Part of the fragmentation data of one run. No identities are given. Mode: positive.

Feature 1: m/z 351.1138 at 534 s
109.145 (65)
125.080 (20)
137.099 (74)
138.178 (18)
153.132 (49)
155.082 (139)
156.180 (21)
165.180 (252)
175.067 (35)
189.075 (34)
191.116 (25)
193.050 (404)
194.055 (46)
203.209 (19)
209.109 (31)
217.136 (22)
221.115 (16)
235.142 (19)
263.134 (40)
264.159 (17)
273.230 (44)
301.191 (34)
319.191 (999)
320.201 (147)
331.174 (766)
332.162 (176)
333.214 (462)
334.212 (90)

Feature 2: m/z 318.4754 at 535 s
107.093 (11)
205.023 (10)
219.000 (21)
235.256 (20)
253.241 (23)
255.100 (17)
264.266 (19)
265.122 (27)
270.245 (14)
282.264 (573)
283.251 (113)
294.929 (13)
299.274 (24)
300.283 (999)
301.284 (201)

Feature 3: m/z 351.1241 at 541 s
109.150 (63)
137.138 (123)
147.049 (57)
151.149 (49)
154.191 (52)
155.151 (180)
165.185 (190)
175.076 (57)
181.105 (69)
189.107 (49)
192.777 (46)
193.057 (487)
203.080 (47)
208.046 (94)
209.132 (97)
215.239 (59)
236.236 (51)
245.135 (104)
263.042 (99)
273.264 (98)
292.077 (52)
301.147 (62)
319.173 (802)
330.708 (57)
331.143 (927)
332.170 (225)
333.239 (999)
334.180 (129)

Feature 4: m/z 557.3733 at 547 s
455.328 (27)
498.104 (12)
511.106 (20)
512.109 (25)
513.021 (53)
525.027 (402)
526.014 (400)
527.001 (108)
529.032 (20)
539.021 (999)
540.022 (356)
541.032 (53)

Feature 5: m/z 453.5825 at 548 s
159.098 (34)
175.133 (999)
176.157 (80)
238.074 (75)
239.045 (39)
240.147 (28)
244.038 (29)
265.060 (25)
279.195 (67)
281.074 (26)
296.043 (26)
298.237 (26)
303.111 (28)
306.811 (34)
308.123 (44)
311.081 (26)
311.346 (33)
331.216 (31)
338.138 (33)
374.188 (24)
383.975 (25)
394.890 (30)
396.388 (39)
406.146 (26)
434.199 (113)
435.266 (202)
436.226 (94)
437.285 (154)

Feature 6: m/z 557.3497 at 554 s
286.944 (21)
455.279 (35)
457.277 (16)
478.206 (14)
486.281 (14)
497.072 (20)
498.157 (22)
510.048 (14)
510.992 (45)
512.094 (35)
513.094 (77)
514.073 (19)
515.123 (17)
522.261 (17)
523.330 (32)
524.077 (23)
525.030 (319)
526.016 (356)
527.044 (152)
528.017 (29)
529.112 (16)
535.038 (18)
538.223 (23)
539.015 (999)
539.992 (304)
541.019 (94)
548.241 (19)
555.127 (18)

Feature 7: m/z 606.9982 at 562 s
197.127 (472)
229.078 (216)
247.098 (281)
265.131 (362)
271.268 (84)
283.102 (170)
289.231 (437)
290.265 (81)
301.100 (887)
302.071 (74)
307.257 (73)
397.144 (115)
467.284 (412)
468.309 (164)
485.302 (565)
486.285 (227)
503.283 (372)
517.335 (61)
535.298 (322)
536.177 (89)
541.355 (80)
553.290 (504)
554.289 (113)
559.264 (150)
571.280 (542)
572.293 (102)
589.255 (999)
590.231 (135)

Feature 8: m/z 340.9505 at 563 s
137.022 (51)
155.145 (999)
156.099 (121)
172.022 (67)
184.928 (43)
186.171 (583)
190.023 (62)
195.241 (40)
200.222 (66)
249.741 (69)
254.866 (53)
279.084 (63)
294.022 (64)
294.337 (65)
296.155 (69)
306.022 (77)
311.212 (46)
320.995 (46)
321.212 (62)
322.006 (50)
322.292 (63)
323.108 (55)
323.306 (52)
324.366 (44)

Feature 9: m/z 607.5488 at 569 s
197.105 (250)
229.051 (152)
247.091 (178)
265.114 (245)
283.046 (145)
289.261 (359)
290.270 (77)
301.071 (812)
302.131 (84)
363.263 (55)
455.234 (80)
467.299 (417)
468.220 (121)
485.256 (567)
486.244 (138)
503.293 (303)
504.284 (64)
527.389 (74)
535.276 (207)
536.293 (57)
553.272 (326)
554.275 (137)
559.275 (76)
571.280 (471)
572.304 (157)
589.259 (999)
589.933 (53)
590.310 (199)

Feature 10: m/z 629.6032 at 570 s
259.040 (15)
287.038 (44)
304.063 (60)
305.055 (91)
306.069 (18)
322.103 (78)
323.137 (107)
324.057 (14)
353.967 (14)
508.221 (13)
525.264 (170)
526.290 (65)
567.310 (10)
593.263 (133)
594.251 (68)
595.292 (29)
606.929 (13)
610.127 (13)
611.283 (999)
612.276 (377)
613.288 (54)

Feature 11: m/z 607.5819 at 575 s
197.082 (228)
247.060 (225)
265.100 (237)
289.212 (249)
301.051 (704)
302.112 (140)
308.117 (180)
336.130 (124)
393.187 (131)
421.195 (226)
455.235 (127)
467.292 (461)
468.302 (211)
485.260 (562)
486.376 (131)
493.243 (388)
494.254 (156)
503.273 (613)
504.303 (118)
521.276 (980)
522.250 (391)
523.215 (158)
535.250 (260)
553.281 (305)
571.294 (597)
572.208 (193)
589.296 (999)
590.256 (271)

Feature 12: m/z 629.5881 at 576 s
186.079 (20)
214.155 (27)
287.041 (48)
303.979 (35)
304.212 (22)
305.111 (130)
318.333 (19)
322.069 (71)
323.045 (72)
331.329 (21)
354.077 (19)
417.186 (37)
504.710 (22)
525.253 (169)
526.281 (98)
551.461 (20)
556.343 (20)
584.252 (350)
585.246 (143)
586.327 (30)
587.875 (19)
593.284 (196)
594.254 (74)
610.336 (85)
611.276 (999)
612.274 (392)
613.256 (115)
620.593 (21)

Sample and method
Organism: Fungi
Acquired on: amaZon X
Study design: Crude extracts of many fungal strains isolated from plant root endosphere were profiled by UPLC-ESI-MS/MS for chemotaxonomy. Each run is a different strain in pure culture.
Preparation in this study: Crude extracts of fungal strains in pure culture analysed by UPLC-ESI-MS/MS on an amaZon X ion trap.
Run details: setting: root endosphere isolate; method: UPLC-ESI-MS/MS, amaZon X; material: crude extract of pure fungal culture
Title: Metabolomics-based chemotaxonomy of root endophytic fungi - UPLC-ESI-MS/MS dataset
